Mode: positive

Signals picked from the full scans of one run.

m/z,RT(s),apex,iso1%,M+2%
503.010,23,5.9e3,-,-
370.060,23,5.7e3,-,-
414.976,23,4.8e3,-,-
352.067,23,4.3e3,-,-
227.226,23,4.0e3,-,-
568.190,23,4.0e3,-,-
584.167,23,3.8e3,24,-
310.114,23,3.5e3,-,-
171.150,23,3.4e3,-,-
509.019,23,3.3e3,-,-
158.129,23,3.2e3,-,-
244.082,23,1.8e4,-,-
705.189,23,1.3e4,20,14
689.220,23,1.3e4,-,-
228.981,23,1.1e4,-,-
260.053,23,8.7e3,-,-
317.195,23,7.8e3,-,-
351.072,23,7.7e3,-,-
329.195,23,6.6e3,-,-
488.262,23,5.6e3,-,-
227.223,23,4.6e3,-,-
563.023,23,4.0e3,-,-
227.062,23,3.6e3,-,-
70.065,23,3.0e3,-,-
230.097,23,2.6e4,21,-
134.118,23,1.9e4,7,-
247.202,23,9.7e3,16,-
228.978,23,8.9e3,-,-
345.217,23,7.1e3,-,-
369.252,23,4.9e3,-,-
851.274,23,3.7e3,-,-
346.246,23,3.6e3,-,-
867.248,23,3.5e3,-,-
431.239,23,3.4e3,-,-
233.027,23,3.0e3,-,-
263.018,24,1.9e4,-,-
112.050,24,1.8e4,-,-
136.062,24,1.7e4,-,-
447.171,24,1.7e4,22,-
324.058,24,1.2e4,-,-
